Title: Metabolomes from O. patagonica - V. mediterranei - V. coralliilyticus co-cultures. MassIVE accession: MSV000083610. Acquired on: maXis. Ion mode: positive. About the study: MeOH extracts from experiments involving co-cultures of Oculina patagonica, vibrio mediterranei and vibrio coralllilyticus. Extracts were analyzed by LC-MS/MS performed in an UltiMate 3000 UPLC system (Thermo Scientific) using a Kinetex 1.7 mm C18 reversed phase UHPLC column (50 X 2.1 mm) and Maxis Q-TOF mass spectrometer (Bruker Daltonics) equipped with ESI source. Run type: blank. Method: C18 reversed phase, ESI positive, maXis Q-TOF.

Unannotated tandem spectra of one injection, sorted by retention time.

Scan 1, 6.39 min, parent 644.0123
m/z        I %
=====================
121.014    31.3
122.017    8.4
122.097    8.1
137.009    21.3
138.012    18.4
153.002    24.9
155.021    18.5
171.013    100.0
179.089    8.1
196.015    8.0
207.027    7.9
208.156    8.1
245.187    8.3
293.203    8.9
317.682    9.6
321.261    7.8
335.121    8.5
347.257    8.4
363.241    8.9
371.289    8.1
374.298    8.4
377.267    8.2
391.307    32.0
392.296    14.5
500.469    10.2
501.479    14.1
518.483    10.1
561.397    17.6

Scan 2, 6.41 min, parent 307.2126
m/z        I %
=====================
119.001    10.9
121.016    37.8
122.012    15.3
122.992    19.8
137.011    59.6
138.066    9.8
139.006    20.3
149.018    15.2
153.007    22.9
154.002    11.9
155.024    31.1
169.085    10.6
171.016    100.0
172.018    13.2
173.011    10.0
175.149    11.1
177.042    9.7
189.132    20.3
216.091    9.6
217.161    10.0
219.175    12.0
221.103    12.0
241.116    9.7
259.154    13.2
260.244    10.7
263.133    12.4
289.205    14.3
305.210    12.2

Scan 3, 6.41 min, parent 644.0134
m/z        I %
=====================
121.014    33.8
137.009    20.0
153.003    31.8
171.014    45.1
175.113    16.9
191.117    13.7
265.116    16.9
319.193    11.6
333.289    12.9
335.131    41.6
336.151    24.9
342.188    16.5
353.013    14.8
363.252    12.2
365.256    13.4
373.305    16.2
391.307    100.0
392.305    46.1
424.336    13.7
500.487    50.1
514.336    13.7
518.501    16.8
519.486    14.0
533.140    14.5
540.005    12.0
561.400    34.4
586.362    13.1
597.404    12.7

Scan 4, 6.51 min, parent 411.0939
m/z        I %
=====================
148.121    8.2
149.095    7.2
149.125    6.9
150.051    6.5
167.059    6.6
179.062    6.2
182.156    8.8
185.115    9.3
189.114    5.5
207.029    8.9
207.056    6.1
208.032    6.1
208.066    8.1
208.164    6.5
210.033    8.6
210.146    6.1
223.062    6.0
225.042    22.5
225.075    6.5
226.053    7.3
227.038    20.1
256.266    6.1
301.053    17.9
302.055    6.3
303.055    9.8
318.029    7.8
376.972    6.1
411.088    100.0

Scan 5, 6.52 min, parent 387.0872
m/z        I %
=====================
149.047    12.0
152.062    6.6
167.055    8.1
169.064    13.4
184.032    18.3
185.043    15.4
200.028    16.7
207.034    33.3
223.063    25.7
225.043    64.3
228.093    23.0
229.099    18.4
259.055    7.4
260.068    19.5
261.074    96.3
262.080    51.1
263.086    11.3
264.080    6.7
281.048    15.6
291.033    9.6
292.035    11.3
293.047    11.3
299.064    24.0
370.086    100.0
371.093    29.8
372.090    12.2
385.254    6.5
387.087    58.4

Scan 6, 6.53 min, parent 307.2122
m/z        I %
=====================
121.013    100.0
121.037    22.1
122.034    11.6
123.009    9.4
137.011    67.5
138.010    10.5
138.989    10.5
149.026    22.1
150.101    13.5
153.003    63.4
154.005    36.0
155.019    26.0
156.018    17.0
157.102    12.8
171.011    82.7
172.024    16.9
173.015    11.1
191.105    14.6
193.155    10.2
195.037    11.2
196.119    10.5
199.112    11.8
206.108    9.2
217.197    10.2
228.979    12.2
246.142    10.5
268.304    10.5
305.299    16.7

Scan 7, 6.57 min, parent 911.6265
m/z        I %
=====================
95.068     3.3
191.030    4.0
233.173    3.0
234.182    4.1
247.030    3.3
267.000    4.0
295.223    3.7
339.233    3.7
340.124    5.3
346.035    5.0
362.764    3.7
387.081    5.5
405.093    3.7
424.294    3.1
459.299    4.1
475.274    3.3
501.050    3.2
515.021    5.0
629.006    3.6
760.987    2.9
781.156    3.6
784.017    2.9
869.003    3.8
876.894    3.1
892.959    4.2
909.063    3.1
909.380    3.8
911.628    100.0

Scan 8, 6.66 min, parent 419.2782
m/z        I %
=====================
95.052     2.7
136.117    4.8
170.017    4.0
171.081    3.2
172.956    4.1
189.113    3.8
189.165    3.4
237.110    5.0
255.170    3.9
257.120    2.5
296.052    3.0
317.285    5.7
332.223    3.0
337.292    3.0
343.229    3.8
375.284    3.4
376.317    15.5
384.399    3.3
397.164    2.4
419.280    100.0

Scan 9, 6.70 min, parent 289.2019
m/z        I %
=====================
116.923    6.3
121.016    19.8
121.101    3.3
122.016    31.3
122.992    9.0
123.009    7.3
137.008    46.2
138.007    7.8
138.987    8.8
150.053    7.3
153.003    100.0
154.007    13.1
155.022    12.4
156.026    10.3
156.064    9.0
157.018    8.5
171.013    48.6
173.891    3.1
176.098    3.7
205.100    8.3
217.199    9.1
259.173    6.9
287.238    8.5

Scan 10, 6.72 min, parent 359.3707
m/z        I %
=====================
95.049     2.4
102.090    10.4
103.035    2.4
106.086    19.8
107.095    2.3
133.031    2.5
195.174    2.4
213.117    2.9
215.098    2.6
225.158    3.2
234.229    3.3
249.158    2.7
251.234    2.8
262.186    2.5
273.269    2.9
296.329    5.3
313.195    2.4
314.337    6.6
315.353    2.2
318.655    2.7
340.229    3.0
340.319    5.6
340.357    65.5
341.242    2.2
341.360    9.3
342.376    3.0
355.089    2.8
359.371    100.0

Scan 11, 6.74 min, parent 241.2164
m/z        I %
=====================
102.091    100.0
109.099    40.4
129.068    41.0
141.089    68.1
147.031    41.6
148.021    30.7
168.146    57.8
197.064    32.5
222.133    39.2
224.093    21.7
224.230    32.5

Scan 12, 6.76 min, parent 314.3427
m/z        I %
=====================
95.089     5.3
97.099     6.6
99.062     4.5
108.089    4.5
109.072    6.2
109.101    6.1
111.061    2.7
111.080    3.0
132.090    4.0
149.059    2.8
155.107    6.3
157.106    5.2
159.122    6.3
163.147    5.6
170.069    4.4
187.148    2.7
189.040    3.8
197.131    3.3
208.035    4.7
219.178    6.0
231.081    4.1
248.185    1.8
261.204    3.3
279.237    4.4
296.320    10.1
297.335    11.9
312.367    3.3
314.342    100.0

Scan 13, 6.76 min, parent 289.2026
m/z        I %
=====================
118.998    18.5
120.001    8.5
121.014    61.9
122.011    7.0
123.992    9.6
137.009    71.0
137.049    6.6
138.008    9.3
139.006    10.0
139.114    17.4
139.987    9.6
147.044    7.2
149.081    9.4
153.004    59.1
155.014    13.6
160.121    8.0
165.092    4.8
165.127    9.6
169.029    8.0
171.012    100.0
173.003    12.1
184.086    9.7
185.133    8.7
203.102    5.8
205.107    9.7
206.109    10.4
212.149    7.8
287.239    9.3

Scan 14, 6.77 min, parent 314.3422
m/z        I %
=====================
97.048     12.3
99.057     9.5
111.065    9.8
133.104    9.0
141.112    7.3
158.962    8.0
171.065    10.0
173.062    10.2
183.142    6.9
188.110    7.1
189.126    6.7
203.027    4.9
207.164    9.4
211.060    3.7
235.202    12.1
251.060    7.8
260.046    5.2
264.249    14.1
296.329    23.9
297.175    6.9
298.354    5.6
312.362    20.7
314.340    100.0

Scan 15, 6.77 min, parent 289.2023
m/z        I %
=====================
104.983    8.5
105.070    5.7
118.995    14.8
121.013    25.2
122.010    3.9
122.990    5.3
123.020    5.5
137.008    56.2
137.059    9.5
138.987    17.0
139.024    5.3
151.142    3.9
153.005    40.8
153.991    6.4
154.010    4.3
154.189    3.3
155.020    12.4
157.000    5.9
157.100    5.0
169.040    5.7
171.015    100.0
171.111    10.4
172.014    12.9
173.011    5.4
186.102    6.4
202.119    3.8
205.101    6.2
287.285    5.2

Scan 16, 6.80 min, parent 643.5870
m/z        I %
=====================
121.013    33.6
123.012    10.9
135.116    7.6
137.008    56.1
138.053    11.2
147.101    9.8
153.004    71.3
155.018    43.5
159.077    7.9
171.013    100.0
172.021    20.3
173.014    8.8
174.014    9.2
210.979    7.8
263.260    7.6
279.231    7.2
293.232    7.4
308.267    7.7
311.251    13.5
321.242    11.3
349.244    12.4
364.222    7.3
373.299    21.9
391.306    49.1
392.309    19.4
500.483    37.7
518.515    9.7
643.591    13.3

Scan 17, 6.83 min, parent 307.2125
m/z        I %
=====================
111.120    17.9
112.118    8.9
120.984    15.8
121.013    54.5
123.009    14.9
131.108    13.1
137.013    53.2
138.989    12.1
139.011    9.7
140.137    13.4
146.033    8.5
153.002    76.1
153.034    14.8
154.005    11.4
155.019    14.6
161.061    10.7
171.016    100.0
172.012    13.7
173.013    21.4
180.049    11.7
181.128    13.2
205.106    14.2
213.084    9.4
223.120    9.0
289.197    10.4
305.268    8.9
305.301    19.6
305.328    11.5

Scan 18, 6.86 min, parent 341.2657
m/z        I %
=====================
98.980     14.3
109.101    15.4
119.083    15.6
121.106    21.1
135.119    13.4
137.136    13.6
140.111    15.9
147.119    13.0
157.067    14.8
162.093    14.9
181.051    8.9
199.010    9.0
205.022    12.3
220.100    7.7
220.209    13.0
228.122    13.1
262.086    12.0
280.278    13.9
282.194    13.8
296.303    13.3
303.256    14.3
308.276    10.8
311.164    8.4
313.165    9.3
337.208    9.0
339.241    19.5
339.324    10.3
341.266    100.0

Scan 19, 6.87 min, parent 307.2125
m/z        I %
=====================
105.978    7.2
107.089    6.3
119.081    7.5
120.002    6.7
121.014    100.0
122.014    7.8
123.011    6.5
137.008    37.5
141.020    6.7
152.929    5.6
153.003    30.1
154.005    7.8
155.020    32.0
156.999    12.1
171.013    74.9
172.013    18.2
173.015    6.4
173.130    7.4
174.003    5.7
179.069    7.4
187.100    7.1
189.025    6.2
194.028    6.0
205.104    15.3
221.103    5.7
223.120    10.2
288.154    6.2
305.299    23.1

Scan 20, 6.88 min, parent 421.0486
m/z        I %
=====================
152.060    10.7
169.063    18.6
171.022    7.7
184.034    32.8
185.042    8.9
193.995    6.5
200.029    25.4
201.034    6.7
228.093    20.1
229.101    9.0
246.045    13.7
260.065    55.7
261.074    55.9
262.078    23.2
263.067    8.5
266.070    8.4
295.035    8.6
296.042    39.7
298.039    11.1
310.026    10.8
312.035    11.5
326.005    6.7
372.080    6.7
404.046    100.0
405.047    27.4
406.041    42.0
407.052    9.0
421.049    62.6

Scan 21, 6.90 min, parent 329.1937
m/z        I %
=====================
97.050     9.9
105.073    11.3
121.015    30.6
122.018    23.9
123.014    15.6
135.082    12.4
137.010    60.7
137.111    9.9
141.077    10.7
143.074    11.3
153.002    26.4
153.046    11.1
155.020    67.7
155.113    11.5
171.017    100.0
172.992    9.3
173.110    11.1
209.176    13.6
221.190    10.0
223.100    9.9
235.167    10.4
239.105    10.8
240.090    9.5
261.154    15.2
301.166    9.7
310.312    17.8
326.385    12.7
327.383    48.5

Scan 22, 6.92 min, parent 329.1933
m/z        I %
=====================
121.016    20.3
122.011    10.7
137.010    100.0
139.022    10.8
141.067    10.1
142.077    10.3
153.005    30.5
155.024    57.4
156.017    15.5
157.002    9.2
165.162    10.0
169.084    12.6
170.993    15.1
171.016    69.6
172.023    21.3
177.162    9.9
179.128    10.3
186.220    16.4
189.123    10.8
199.062    11.6
205.104    16.1
239.115    27.8
257.272    9.1
267.197    9.7
310.309    10.3
311.290    17.9
326.384    11.1
327.380    48.3

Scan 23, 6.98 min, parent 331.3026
m/z        I %
=====================
121.013    35.4
122.000    9.6
133.098    6.0
137.008    73.6
138.006    19.1
139.007    6.5
139.023    12.0
139.061    7.7
147.108    6.4
153.004    20.2
153.095    5.4
154.003    7.8
154.876    6.3
155.019    48.4
163.035    6.0
171.014    100.0
172.991    5.4
173.128    7.4
175.061    7.1
193.077    5.7
205.106    21.4
216.168    5.7
223.114    6.0
235.164    6.4
239.106    12.7
240.106    5.9
291.226    5.6
308.217    7.2

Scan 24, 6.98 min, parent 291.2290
m/z        I %
=====================
104.981    8.8
118.999    9.3
121.012    55.6
122.014    17.8
123.007    12.4
124.990    7.6
135.113    7.5
136.990    11.5
137.012    27.4
137.099    7.3
138.984    11.8
139.109    6.4
149.095    7.9
153.004    41.3
154.000    9.3
155.018    42.2
155.039    10.2
157.004    27.9
158.002    7.9
171.012    100.0
172.012    21.8
173.015    9.5
177.076    7.6
190.024    9.9
217.191    9.5
221.100    6.2
259.163    6.3
291.232    7.1

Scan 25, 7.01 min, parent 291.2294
m/z        I %
=====================
104.977    7.6
105.989    12.3
106.979    13.3
118.997    34.1
121.014    68.5
122.016    15.3
137.007    42.7
139.004    12.9
139.024    12.3
140.007    10.3
149.133    7.9
153.003    29.6
153.035    11.5
154.000    9.0
154.979    16.6
155.019    58.3
157.001    14.6
157.999    7.5
171.017    100.0
171.054    8.3
172.013    15.9
172.991    11.7
173.015    10.1
174.032    10.3
249.122    8.9
259.129    7.8
275.149    8.0
277.155    8.7

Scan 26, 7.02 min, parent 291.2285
m/z        I %
=====================
104.990    8.7
119.000    26.3
120.994    6.5
121.012    35.0
122.014    16.7
122.993    4.7
137.009    29.5
138.008    12.4
138.984    10.0
150.945    10.1
153.001    35.9
154.010    5.1
155.016    12.9
157.005    14.6
159.008    9.3
159.980    9.5
171.015    100.0
171.063    10.0
172.014    15.3
173.008    20.8
178.033    6.5
187.064    5.0
205.159    5.3
237.114    4.9
239.104    6.0
241.121    9.4
255.214    4.7
273.220    5.7

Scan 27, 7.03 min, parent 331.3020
m/z        I %
=====================
99.063     20.2
101.046    20.5
104.982    15.9
115.059    12.3
119.077    14.1
121.012    24.7
123.004    15.0
123.020    10.2
137.009    88.1
138.008    20.4
153.001    35.1
153.022    12.6
155.016    56.3
156.017    11.4
157.026    10.0
159.079    9.4
171.014    100.0
172.013    10.0
185.129    11.2
207.109    13.2
221.103    9.4
223.118    12.9
224.123    16.0
239.112    17.4
273.184    12.1
311.016    8.8
312.225    8.4
329.184    18.6

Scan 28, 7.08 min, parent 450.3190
m/z        I %
=====================
109.103    7.6
137.056    8.9
150.140    9.4
203.123    6.5
205.204    7.8
206.209    7.6
209.114    7.5
215.129    8.2
221.114    8.5
233.156    8.9
234.117    14.4
265.180    8.3
276.199    8.5
287.188    8.8
297.213    7.7
339.281    9.2
344.193    13.0
347.330    7.2
356.302    7.7
358.301    12.9
360.323    100.0
361.323    28.0
376.314    8.9
404.309    26.1
406.241    10.6
415.317    22.3
447.263    6.5
450.318    65.3

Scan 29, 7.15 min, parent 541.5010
m/z        I %
=====================
102.049    12.4
117.039    10.1
119.053    13.5
129.076    14.3
135.116    15.1
138.996    10.3
160.004    14.1
160.981    10.5
211.154    13.3
211.205    12.6
221.158    13.9
231.163    9.7
237.206    9.4
249.164    9.3
289.221    35.1
290.227    19.4
313.297    15.2
314.295    15.7
318.239    10.2
355.166    10.6
381.165    10.5
480.060    10.3
523.372    10.2
523.501    30.2
524.497    13.2
533.279    9.6
538.338    13.8
541.499    100.0

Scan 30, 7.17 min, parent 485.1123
m/z        I %
=====================
154.993    2.5
167.050    1.6
177.203    1.5
190.998    1.7
207.034    7.0
208.030    4.4
209.029    2.7
210.030    2.2
223.064    8.2
224.065    5.5
225.046    12.6
226.042    12.5
227.040    16.0
228.046    4.8
229.044    2.6
267.021    1.8
268.990    2.0
281.049    2.5
282.051    1.7
283.052    9.3
284.047    2.9
297.081    2.7
299.061    3.5
300.062    8.7
301.058    15.2
302.062    5.0
357.069    3.7
485.111    100.0

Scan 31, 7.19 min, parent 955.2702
m/z        I %
=====================
103.076    11.9
120.036    2.1
147.102    12.6
462.010    2.2
554.007    100.0
555.012    18.2
555.993    5.7
598.038    3.7
642.063    2.6
643.063    2.5
686.082    9.2
687.081    3.1
730.107    3.7
953.635    3.0
955.266    20.8

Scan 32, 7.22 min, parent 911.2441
m/z        I %
=====================
103.075    4.4
147.101    8.7
554.007    100.0
555.009    9.4
556.004    5.3
598.030    2.7
686.093    3.6
894.211    2.4
911.244    17.9

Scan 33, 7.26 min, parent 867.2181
m/z        I %
=====================
103.076    12.1
147.105    6.2
167.033    2.3
169.092    2.1
170.091    2.8
260.108    2.1
273.133    3.6
319.300    2.5
391.276    4.7
391.323    2.1
393.300    3.1
395.277    2.2
419.238    2.3
441.266    3.2
462.019    3.0
497.274    4.0
554.009    100.0
555.013    10.6
556.001    9.1
598.031    2.1
642.057    2.4
686.088    5.7
687.073    2.1
865.559    2.2
867.206    11.3

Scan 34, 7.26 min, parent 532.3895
m/z        I %
=====================
95.084     2.1
99.079     5.1
117.092    8.4
117.132    2.6
175.131    5.3
232.974    2.5
233.185    2.4
251.048    3.0
277.219    2.6
307.111    39.0
308.110    2.9
363.174    100.0
364.178    14.0
365.168    2.1
419.237    46.1
420.238    4.7
475.297    13.3
477.294    2.1

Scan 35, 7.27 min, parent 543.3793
m/z        I %
=====================
117.093    100.0
118.094    33.5
121.102    39.1
133.125    48.4
175.104    38.6
175.133    75.8
181.122    42.3
219.005    35.4
231.119    42.3
233.166    38.6
249.240    48.8
258.066    32.6
261.305    35.4
279.172    40.9
285.227    36.3
289.215    60.9
307.117    38.6
331.211    33.0
371.226    39.1
385.216    41.4
389.247    51.2
431.248    38.6
441.196    33.5
497.290    48.8
499.282    46.0
503.307    36.3
540.371    34.9
541.186    43.3

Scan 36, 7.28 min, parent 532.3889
m/z        I %
=====================
117.089    3.4
175.132    7.2
176.132    2.4
185.129    3.0
193.139    2.7
195.134    2.5
234.173    2.2
246.036    2.2
251.048    14.7
251.191    2.9
277.216    7.0
307.110    30.9
308.106    4.0
350.277    6.1
363.171    100.0
363.376    2.7
364.174    17.6
382.192    2.1
385.253    2.7
404.206    2.4
419.232    35.4
419.374    3.5
420.227    5.9
421.257    3.5
475.298    6.9
476.314    3.5
494.308    2.5
496.348    2.6

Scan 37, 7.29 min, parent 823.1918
m/z        I %
=====================
99.082     2.7
103.076    8.2
104.083    2.1
147.102    10.2
229.101    2.8
273.133    3.4
351.248    4.1
419.234    2.1
427.250    3.9
433.323    2.7
462.018    2.5
497.276    32.9
498.281    4.7
554.009    100.0
555.014    12.9
556.018    4.2
598.032    2.4
686.085    4.9
763.097    2.2
797.766    2.5
806.154    2.5
823.184    4.3

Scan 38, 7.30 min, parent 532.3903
m/z        I %
=====================
118.099    5.6
157.120    5.1
193.122    3.6
193.151    4.0
228.233    4.2
239.013    5.6
251.045    13.9
251.120    4.5
257.141    3.9
262.243    3.7
277.211    3.8
305.255    3.8
307.069    4.2
307.109    52.1
308.113    12.9
350.281    5.2
359.183    4.0
363.117    5.8
363.171    100.0
364.171    14.7
405.256    3.9
419.231    63.6
420.234    12.2
425.311    4.0
475.291    11.3
476.298    4.6
530.361    5.4
532.391    6.6

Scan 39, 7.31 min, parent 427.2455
m/z        I %
=====================
98.982     16.3
149.025    10.8
155.017    12.1
161.133    9.8
167.110    12.0
171.013    28.8
180.081    12.3
181.126    9.3
184.029    15.7
189.013    24.6
190.021    15.0
203.123    12.3
213.099    12.8
225.105    13.8
234.191    12.6
239.212    11.3
255.141    11.1
301.264    13.8
311.297    19.4
315.121    20.4
315.155    8.3
329.167    18.5
366.162    12.6
370.286    10.6
425.261    13.1
425.329    9.8
425.389    9.6
427.246    100.0

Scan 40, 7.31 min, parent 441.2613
m/z        I %
=====================
95.087     6.7
148.049    4.1
149.040    3.4
161.059    4.5
165.072    4.9
168.991    6.0
179.146    7.7
185.109    4.5
203.181    7.5
217.202    6.0
225.043    4.0
241.146    3.8
249.167    5.8
271.179    5.3
283.279    6.2
313.134    4.5
323.242    4.7
333.264    4.7
344.237    3.7
363.277    5.9
395.256    7.1
396.253    5.1
397.262    6.9
418.288    5.3
423.299    3.9
439.256    3.9
439.304    4.0
441.259    100.0

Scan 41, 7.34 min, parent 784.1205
m/z        I %
=====================
111.045    1.5
112.052    2.5
126.066    1.9
127.075    2.2
141.050    1.7
156.074    7.4
169.084    6.3
170.095    1.4
170.113    1.3
184.077    4.3
185.078    3.4
214.115    1.5
214.135    1.5
229.109    6.1
244.124    1.7
286.164    13.0
287.165    2.7
406.044    1.3
411.787    1.3
453.290    2.3
457.296    1.7
457.334    1.8
554.016    1.8
555.037    1.4
556.000    1.5
713.519    1.3
731.540    2.9
784.120    100.0

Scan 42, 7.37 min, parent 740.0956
m/z        I %
=====================
97.024     1.7
111.044    2.8
141.053    7.9
155.071    2.9
170.092    8.0
179.003    1.9
182.117    1.5
184.071    1.6
185.079    4.2
200.102    5.3
242.138    16.8
243.142    5.1
257.156    1.5
401.299    1.3
402.158    1.8
407.280    2.0
411.312    2.0
413.271    2.1
423.348    1.9
443.276    1.7
462.309    1.2
469.185    1.5
544.237    1.3
657.405    1.3
724.585    1.5
737.473    1.4
737.542    1.5
740.095    100.0

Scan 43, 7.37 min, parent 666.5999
m/z        I %
=====================
121.013    29.8
122.011    7.7
125.061    4.7
137.010    39.3
138.012    5.2
139.025    7.7
153.002    37.5
154.003    5.5
155.020    29.4
171.016    100.0
172.019    11.4
321.276    5.8
333.252    7.5
333.770    9.0
335.277    5.2
367.264    8.3
373.292    24.1
391.305    46.4
392.311    24.1
393.297    5.1
407.319    5.9
558.014    5.5
622.030    66.1
623.030    4.9
625.578    7.2
625.614    4.8
626.588    6.1
643.589    23.4

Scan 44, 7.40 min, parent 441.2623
m/z        I %
=====================
132.941    3.9
137.127    4.1
151.107    5.1
151.150    3.3
168.981    5.5
172.078    5.2
181.113    3.0
200.114    4.9
248.213    5.5
262.254    4.3
271.161    5.5
299.195    4.9
317.172    4.4
322.218    3.6
329.242    4.5
359.201    5.0
369.183    3.4
381.253    3.0
394.242    5.5
395.252    12.5
395.299    3.5
396.267    5.0
396.344    3.2
401.260    3.5
422.339    7.8
425.388    4.5
426.234    6.0
441.256    100.0

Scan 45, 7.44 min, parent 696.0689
m/z        I %
=====================
95.051     2.3
121.034    1.8
126.066    3.7
135.041    1.8
141.051    2.9
143.085    1.6
156.076    7.0
198.112    20.4
199.083    1.7
199.115    4.0
209.043    2.0
213.134    3.3
284.244    1.9
329.181    1.9
341.781    2.0
350.257    1.9
353.263    1.8
358.211    1.8
364.296    1.8
365.314    1.9
367.268    4.4
384.198    3.0
389.277    1.7
401.337    1.7
413.267    3.0
537.522    1.9
693.420    2.1
696.069    100.0

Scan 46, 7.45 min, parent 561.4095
m/z        I %
=====================
99.037     12.6
117.092    51.6
125.092    12.6
146.111    17.3
149.132    21.2
157.120    30.8
175.133    40.4
176.133    12.5
224.103    21.7
225.127    12.8
266.114    13.5
268.979    13.2
288.238    15.7
293.241    14.4
296.210    12.3
333.249    15.5
352.251    13.2
356.177    11.7
377.755    15.1
387.297    15.3
401.298    15.1
491.526    12.5
501.413    12.6
523.275    12.1
544.432    18.2
559.138    20.3
559.314    17.3
559.380    100.0

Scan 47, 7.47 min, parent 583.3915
m/z        I %
=====================
125.130    1.9
133.085    1.9
163.149    2.4
223.238    1.7
229.190    2.1
230.063    1.9
232.099    1.7
233.243    1.8
234.228    2.0
263.139    1.9
289.103    2.4
295.140    2.1
299.279    2.3
300.292    1.7
305.250    1.7
313.284    2.4
331.215    3.3
389.239    1.8
409.350    2.4
551.321    1.9
558.034    6.1
563.513    2.0
565.341    3.3
580.886    6.1
581.329    3.9
581.400    2.5
581.538    6.9
583.392    100.0

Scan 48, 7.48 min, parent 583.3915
m/z        I %
=====================
117.092    3.2
121.101    1.7
127.145    2.6
138.030    2.2
163.145    2.4
166.119    2.7
191.148    2.3
191.179    1.8
213.090    2.1
235.181    1.7
243.134    2.0
252.062    2.5
297.273    1.7
310.264    1.7
312.229    2.4
313.172    1.7
321.230    1.8
326.277    1.9
331.219    1.7
487.258    2.0
523.331    2.2
549.263    2.0
558.014    11.8
563.346    2.5
580.544    2.4
581.321    3.0
581.517    2.2
583.391    100.0

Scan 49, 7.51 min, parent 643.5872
m/z        I %
=====================
121.015    55.1
122.015    8.8
123.011    6.9
137.011    76.2
138.009    17.2
139.005    6.5
139.026    7.1
153.005    72.5
154.005    10.3
155.022    32.5
156.019    9.0
156.996    5.8
171.016    100.0
172.014    6.0
173.013    9.1
262.253    6.9
373.293    23.6
375.290    4.5
389.289    5.2
390.291    4.2
391.305    82.6
392.308    32.2
393.302    11.3
407.296    8.3
518.475    5.5
625.571    7.8
626.573    4.7
643.591    22.8

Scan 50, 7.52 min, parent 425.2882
m/z        I %
=====================
118.998    0.5
138.091    0.5
147.081    0.6
157.103    0.6
171.020    1.5
183.096    0.9
194.192    0.5
297.162    0.7
324.330    0.7
377.232    0.6
380.910    0.5
407.295    0.6
423.115    0.5
423.398    0.7
425.286    100.0

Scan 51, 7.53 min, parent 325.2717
m/z        I %
=====================
99.058     8.3
100.971    8.3
123.081    9.8
123.120    15.9
129.135    10.3
163.146    7.2
172.050    18.6
181.155    6.2
183.111    8.0
186.222    3.9
213.083    6.2
260.150    5.8
282.311    7.9
286.065    9.4
310.313    12.5
311.299    8.2
323.219    9.4
323.312    7.9
325.270    100.0
